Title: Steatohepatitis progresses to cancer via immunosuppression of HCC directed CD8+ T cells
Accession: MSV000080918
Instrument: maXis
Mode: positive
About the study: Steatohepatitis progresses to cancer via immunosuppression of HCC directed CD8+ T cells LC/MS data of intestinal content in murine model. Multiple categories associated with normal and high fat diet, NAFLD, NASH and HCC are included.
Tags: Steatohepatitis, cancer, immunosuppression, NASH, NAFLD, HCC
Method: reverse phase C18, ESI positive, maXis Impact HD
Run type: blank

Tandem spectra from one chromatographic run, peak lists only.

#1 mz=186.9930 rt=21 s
# tall
158.013 159.972
# medium
97.973 98.976 116.989 117.972 127.041 131.973 134.997 136.951 140.003 140.985 141.961 142.995 153.010 162.989 163.971 176.034
# short
84.963 99.980 116.973 118.967 120.980 125.959 128.954 135.942 144.003 163.943

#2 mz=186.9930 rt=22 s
# tall
141.959 159.968
# medium
84.960 97.968 113.964 117.972 131.977 140.989 143.995 158.012 163.973 181.000 181.981
# short
97.989 98.975 111.960 114.971 116.980 128.951 131.953 142.964 145.959 146.959 153.007 163.944 171.965 176.019 177.981

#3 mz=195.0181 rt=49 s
# tall
173.984
# medium
133.999 135.039 150.970 153.939 155.973 170.972 175.151 177.077
# short
116.962 118.937 136.955 146.940 148.110 155.956 159.948 161.090 162.922 175.031 177.956 185.001 187.934 191.999

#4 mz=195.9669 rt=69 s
# tall
173.986
# medium
111.984 155.973 177.955
# short
118.941 126.054 127.982 134.057 135.043 136.932 137.075 148.984 150.973 154.968 166.992 168.101 169.940 171.955 172.956 173.956 177.930 184.040 188.974 193.970

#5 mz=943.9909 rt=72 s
# tall
943.986
# medium
458.449 555.892
# short
427.149 549.313 683.160 713.939 736.347 761.897 806.515 829.107 832.948 843.504 853.149 878.452

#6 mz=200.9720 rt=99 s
# tall
177.958 195.967 200.970
# medium
86.099 112.066 112.119 114.974 118.947 128.957 129.143 135.945 136.953 142.819 146.964 156.979 158.962 159.948 159.965 176.975 185.132 195.021 196.971
# short
91.955 113.966 155.974 160.957 196.991 199.160

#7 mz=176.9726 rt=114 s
# tall
114.971 117.935 124.966 128.948 131.976 143.052 149.013 150.012 158.968 159.944
# medium
90.943 106.982 110.071 134.998 135.945 136.952 146.963 158.000 167.041 173.040

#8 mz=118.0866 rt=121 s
# tall
118.086
# medium
106.522 114.535
# short
114.483 115.503

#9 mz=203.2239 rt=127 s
# tall
112.113 203.223
# medium
129.141 140.061 169.985 172.101 186.978
# short
110.074 114.970 121.964 129.942 136.957 162.985 186.959 196.974

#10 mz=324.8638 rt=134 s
# tall
324.863
# medium
84.085 86.096 103.054 129.098 147.112 160.045 161.094 203.108 204.129 213.066 221.100 228.132 234.106 278.141 295.180 299.118 301.154 323.196
# short
132.100 173.066 211.148 259.079 266.169 267.145 297.680 301.794 302.140

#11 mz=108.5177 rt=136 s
# tall
87.005 95.013 96.006
# medium
78.947 93.020

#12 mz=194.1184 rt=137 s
# tall
194.120
# medium
84.079 91.955 126.962 135.046 166.088
# short
167.976

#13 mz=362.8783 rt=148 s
# tall
362.877
# medium
84.043 84.080 86.993 87.053 106.063 114.043 125.072 127.058 130.089 153.083 161.093 180.093 190.064 190.088 195.112 199.997 219.101 227.115 238.109 277.233 288.149 324.803 329.173 335.169 337.838 343.195 357.250

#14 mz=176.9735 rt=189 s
# tall
106.090 117.072 125.000 128.951 130.999 140.963 158.960 162.972 167.021
# medium
149.015 155.976

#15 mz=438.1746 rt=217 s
# tall
86.098 160.042
# medium
106.066 114.053 125.071 126.054 130.066 136.090 144.065 145.100 146.992 161.092 163.110 164.113 173.123 175.073 187.106 311.160 314.098 316.836 318.735 333.088 336.141 337.186 352.104 372.452 432.695 435.527

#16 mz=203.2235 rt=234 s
# tall
203.220
# medium
163.113 178.875 178.974
# short
112.114 114.051 129.144 130.145 143.081 167.080

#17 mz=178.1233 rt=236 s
# tall
178.125
# medium
112.992 119.044 131.009 138.057
# short
84.957 127.158 149.015 155.041

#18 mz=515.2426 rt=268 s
# tall
160.044 173.129 515.238
# medium
86.095 98.063 125.076 131.029 136.078 141.060 152.072 175.114 185.165 186.100 201.123 203.099 276.131 285.134 326.803 333.095 335.856 369.874 424.185 426.224 431.819 450.003 475.184 475.526 513.061

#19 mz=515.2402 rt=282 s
# tall
160.041 161.093 173.130 515.245
# medium
86.097 87.055 98.066 105.035 129.104 136.078 161.053 174.128 191.084 195.093 200.069 201.063 201.123 205.105 230.134 261.096 274.144 334.105 340.964 395.405 431.869 451.187 503.111 513.565

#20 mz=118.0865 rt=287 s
# tall
118.087
# short
117.149 117.961 117.978 118.046

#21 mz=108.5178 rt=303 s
# tall
87.004 96.007
# medium
103.943 105.011

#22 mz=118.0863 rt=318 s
# tall
118.087
# short
103.958

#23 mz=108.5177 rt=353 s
# tall
87.006
# medium
96.010 98.017 105.015

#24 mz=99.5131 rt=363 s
# tall
87.004 97.012
# medium
79.021 88.004 88.023 89.003 95.982 96.009 98.011
# short
87.862

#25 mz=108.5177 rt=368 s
# tall
98.512
# medium
96.008 108.520
# short
94.020

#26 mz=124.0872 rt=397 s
# tall
124.087
# medium
80.049 109.037 115.085 116.961 121.039
# short
115.964

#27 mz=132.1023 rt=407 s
# tall
86.097 132.105
# short
113.963 115.964

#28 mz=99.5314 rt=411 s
# tall
96.011 97.012
# medium
88.007

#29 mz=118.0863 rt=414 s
# tall
118.086
# short
76.935

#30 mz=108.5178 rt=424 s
# tall
87.005 88.026
# medium
92.949 93.041
